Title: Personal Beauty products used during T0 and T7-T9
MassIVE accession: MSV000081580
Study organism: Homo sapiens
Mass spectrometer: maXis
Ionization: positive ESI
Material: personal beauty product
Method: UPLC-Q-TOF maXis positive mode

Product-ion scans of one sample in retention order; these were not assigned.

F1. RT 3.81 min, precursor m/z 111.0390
82.027 70
87.007 53
87.891 95
88.023 90
99.111 87
101.940 100
105.009 83

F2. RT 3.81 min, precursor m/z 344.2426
107.069 16
155.991 16
157.084 100
158.088 12
159.095 17
163.073 25
164.083 23
201.150 19
210.151 19
227.045 7
232.117 16
243.093 9
248.144 13
254.958 10
286.844 11
321.059 13
325.213 5
325.686 6
326.099 9
327.036 14
341.979 17

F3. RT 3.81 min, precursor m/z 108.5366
87.007 36
97.515 36
98.511 100
107.021 31

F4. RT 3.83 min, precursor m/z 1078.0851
157.084 100
157.122 12
158.082 7
160.056 11
244.901 5
263.152 8
311.058 9
393.056 7
477.886 8
480.811 6
549.084 6
624.796 4
626.765 9
640.743 9
647.692 5
712.256 5
735.647 6
745.064 5
776.544 8
829.968 6
834.079 10
893.070 4
917.131 5
943.972 5
945.708 4
998.055 9
1061.266 5
1076.194 7

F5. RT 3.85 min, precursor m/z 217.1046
105.032 17
113.094 20
124.992 20
126.035 18
133.014 16
173.094 20
174.985 14
191.100 17
194.939 18
217.105 100

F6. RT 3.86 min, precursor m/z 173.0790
97.101 79
115.956 47
131.932 85
151.933 61
151.974 78
161.087 100

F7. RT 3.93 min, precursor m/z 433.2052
157.082 12
158.967 6
167.050 6
194.035 8
211.067 6
222.049 9
225.075 4
231.052 8
252.083 12
261.089 8
294.988 6
296.102 7
296.749 3
298.849 7
299.110 100
300.115 15
301.115 7
307.049 7
315.100 7
323.047 4
331.224 4
337.001 5
354.073 5
359.243 4
390.959 6
391.049 5
397.281 6
400.056 5

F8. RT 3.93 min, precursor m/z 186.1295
75.026 56
82.944 38
84.955 44
85.964 38
111.000 21
112.006 39
123.079 32
139.005 62
141.865 35
145.000 52
145.103 50
156.102 41
157.983 33
159.077 36
163.116 100
165.216 26
167.074 32
168.983 30
174.985 35
176.057 47
181.126 40
186.132 41

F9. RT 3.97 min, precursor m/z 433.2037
105.032 23
177.116 14
229.951 23
270.785 14
271.083 18
284.938 16
299.110 100
300.113 18
300.983 12
302.095 10
303.001 8
327.202 18
333.159 15
335.092 18
349.115 11
372.100 11
373.270 13
377.028 17
417.264 19
425.167 15
431.202 15

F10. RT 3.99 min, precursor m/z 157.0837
98.975 6
102.887 6
106.991 9
115.033 8
136.053 8
139.960 4
139.991 8
147.054 8
157.084 100

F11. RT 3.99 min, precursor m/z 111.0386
77.997 71
87.005 78
88.025 100
97.016 79
99.012 99
106.028 75

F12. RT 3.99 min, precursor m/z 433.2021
132.987 13
191.177 48
209.027 37
233.039 36
267.075 44
269.978 30
271.077 46
295.111 22
299.109 100
300.101 37
301.076 29
302.994 38
306.910 49
331.219 34
340.221 42
354.957 55
359.213 34
382.024 42
396.992 7
398.177 22

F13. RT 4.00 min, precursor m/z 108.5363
89.814 14
90.944 21
97.513 59
98.511 100
104.066 8

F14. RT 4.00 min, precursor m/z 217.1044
155.073 68
157.087 72
175.124 100
179.966 53
182.090 30
191.059 75
197.099 84
209.085 67
212.957 53

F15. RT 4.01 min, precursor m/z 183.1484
89.939 36
97.965 40
113.961 44
134.945 40
137.054 54
141.125 32
141.958 100
143.994 11
151.023 52
151.062 53
156.138 72
159.969 93
168.106 50
170.042 40
180.089 54
183.151 89

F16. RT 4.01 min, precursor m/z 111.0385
74.977 71
87.003 96
88.022 92
91.022 71
96.005 100
106.020 95

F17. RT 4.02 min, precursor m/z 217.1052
157.092 28
160.059 6
163.150 10
181.128 36
185.058 21
193.775 15
194.939 36
207.052 19
217.104 100

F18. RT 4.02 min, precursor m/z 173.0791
115.958 63
119.063 49
119.993 65
121.067 69
123.051 56
131.929 42
134.009 44
154.080 68
173.076 100

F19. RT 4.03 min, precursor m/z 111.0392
87.005 100
88.022 46
89.028 34
90.040 11
91.956 17
96.008 53
97.029 43
99.014 78
100.034 40
106.035 38
106.094 8
108.019 13
109.017 38

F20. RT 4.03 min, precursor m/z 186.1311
79.021 25
85.025 35
89.042 39
102.970 34
121.065 32
125.986 42
127.092 62
143.089 55
145.104 41
146.104 48
151.142 29
161.969 29
163.116 100
163.137 41
164.114 38
169.087 34
174.118 41
181.129 31
182.125 25
186.131 77

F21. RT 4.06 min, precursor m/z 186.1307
75.024 17
91.054 10
99.061 22
122.069 25
127.094 23
132.966 11
137.124 34
143.997 26
145.106 55
145.904 7
145.998 9
162.007 13
163.115 100
164.116 25
181.124 99
186.133 67

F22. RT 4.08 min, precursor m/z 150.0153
89.066 56
117.087 53
131.925 34
132.003 51
145.866 5
150.014 100

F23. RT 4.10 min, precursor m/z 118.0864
100.026 8
118.086 100

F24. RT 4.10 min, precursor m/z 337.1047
97.099 22
101.054 32
151.093 27
157.083 20
157.135 21
168.070 20
203.024 17
219.058 10
233.012 28
234.943 20
239.065 18
255.066 17
277.212 8
279.195 23
293.188 28
296.171 21
297.222 10
314.201 23
325.069 32
337.107 100

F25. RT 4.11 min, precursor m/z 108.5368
86.999 93
89.961 96
96.009 94
96.061 15
99.014 100

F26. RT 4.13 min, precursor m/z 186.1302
89.041 17
99.064 20
107.081 5
111.044 16
123.963 13
127.096 32
128.094 18
141.089 11
145.051 20
145.104 24
145.127 12
146.108 17
157.010 13
162.939 12
162.957 6
163.116 100
163.142 16
164.117 17
165.073 8
172.156 16
179.982 8
181.121 58
182.125 16
183.124 14
186.133 20

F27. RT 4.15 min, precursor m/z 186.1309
75.026 21
79.038 6
82.884 24
84.960 22
88.050 23
103.053 22
123.119 19
125.986 11
127.092 17
127.119 22
128.099 32
134.961 17
135.967 12
145.106 39
146.116 18
148.977 18
152.016 20
163.115 100
164.111 19
167.143 15
169.151 17
176.049 17
181.129 50
182.130 14
186.130 54

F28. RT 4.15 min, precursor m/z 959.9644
352.817 10
353.961 25
354.773 10
366.899 26
388.796 36
392.249 31
430.880 30
441.141 22
454.931 34
481.016 22
481.901 47
482.089 8
551.710 34
583.982 37
764.816 36
765.086 45
776.251 17
827.416 36
861.032 18
864.828 20
886.779 29
912.082 16
943.148 51
950.918 30
952.292 34
959.962 100

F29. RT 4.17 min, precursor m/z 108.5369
87.002 60
90.950 45
96.011 100
99.014 61
100.014 60

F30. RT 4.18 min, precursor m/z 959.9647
157.087 33
169.030 42
233.188 34
306.009 34
321.060 30
324.858 32
382.806 23
382.857 23
383.464 19
384.929 41
475.937 25
512.922 23
627.035 38
637.141 22
673.701 30
705.260 30
774.087 31
779.728 30
798.250 48
800.302 28
801.022 32
865.326 29
873.644 24
877.703 33
901.235 29
952.648 30
958.105 29
959.971 100

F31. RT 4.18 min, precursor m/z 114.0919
83.038 27
114.092 100

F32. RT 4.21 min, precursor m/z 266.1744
124.986 8
151.147 55
156.993 25
160.981 46
173.096 55
179.002 57
192.860 24
227.039 61
228.954 65
239.044 71
242.889 46
248.131 86
249.150 51
259.210 100

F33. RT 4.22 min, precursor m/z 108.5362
97.609 13
98.514 100

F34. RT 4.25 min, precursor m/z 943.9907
135.000 24
261.092 15
382.822 12
424.815 12
451.503 18
524.945 18
530.828 14
551.005 11
558.769 18
596.890 18
605.038 17
631.054 11
723.362 13
749.837 17
798.014 8
812.190 15
818.826 19
910.378 12
928.207 11
928.807 9
943.986 100

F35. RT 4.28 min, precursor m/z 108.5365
78.213 29
87.003 8
89.509 33
89.965 35
97.646 13
98.513 100
106.701 8

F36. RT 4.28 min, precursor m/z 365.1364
117.091 37
173.041 41
177.015 4
190.049 41
202.907 19
207.066 34
233.075 44
257.082 29
263.087 25
268.038 38
275.154 26
299.110 28
320.159 30
330.038 28
336.972 12
341.160 30
365.138 100

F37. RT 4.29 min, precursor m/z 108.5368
89.505 21
97.518 18
98.511 100
105.013 24
106.034 24
107.017 24

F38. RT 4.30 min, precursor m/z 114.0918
97.228 22
114.091 100

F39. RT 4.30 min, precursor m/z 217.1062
80.946 82
82.946 87
105.034 92
107.893 93
141.047 92
156.060 87
157.085 98
185.123 100
200.950 67
212.993 82
215.025 74

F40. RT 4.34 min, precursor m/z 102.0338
79.018 60
79.960 17
88.021 100
97.026 31

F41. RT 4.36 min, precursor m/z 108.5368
89.505 29
96.011 39
97.514 76
98.513 100
99.228 14
107.019 32

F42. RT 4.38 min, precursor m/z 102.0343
79.018 43
82.978 16
88.021 60
97.029 100

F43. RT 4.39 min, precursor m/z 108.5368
87.005 100
90.946 69
94.973 86
98.018 80
99.125 25

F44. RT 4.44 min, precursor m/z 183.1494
88.914 35
88.929 20
97.969 29
111.120 20
113.967 35
114.937 19
119.050 20
125.986 38
138.123 30
139.131 28
141.957 51
143.999 40
156.038 26
156.136 37
156.162 32
157.135 24
159.968 36
165.134 33
165.165 20
183.146 100

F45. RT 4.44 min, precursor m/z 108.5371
84.649 37
87.003 48
88.511 18
97.344 13
97.465 24
97.613 13
98.511 100
98.842 14
99.287 14
106.518 29

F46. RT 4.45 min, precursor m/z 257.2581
103.127 6
107.974 8
133.106 5
175.111 8
210.112 10
212.201 55
213.198 18
215.962 9
217.991 7
218.144 3
230.095 8
236.001 5
239.145 8
252.023 3
257.261 100

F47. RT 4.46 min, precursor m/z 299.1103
82.027 23
133.092 34
142.939 21
149.135 26
184.008 20
189.129 41
205.188 20
216.105 16
228.897 16
229.098 17
239.231 16
247.096 21
257.258 15
275.061 25
276.256 24
279.002 19
279.102 13
281.308 5
283.177 20
297.241 15
299.113 100

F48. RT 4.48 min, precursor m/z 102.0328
82.048 7
87.940 31
88.021 100
97.028 53

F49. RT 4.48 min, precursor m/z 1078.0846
134.966 19
156.968 8
157.084 100
158.085 13
299.101 19
299.922 11
300.087 14
306.162 13
444.274 9
566.891 9
623.763 15
627.214 13
650.843 11
731.039 9
757.839 14
777.824 9
786.108 9
807.861 9
837.833 11
856.209 13
866.928 8
896.062 10
904.915 9
946.699 10
952.770 14
994.347 11
997.239 11
1020.070 15

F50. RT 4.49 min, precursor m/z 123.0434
79.021 43
88.022 100
97.028 61
102.052 51
103.912 30
109.032 14
120.087 34
123.046 28

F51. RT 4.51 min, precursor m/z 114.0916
95.012 14
114.090 100
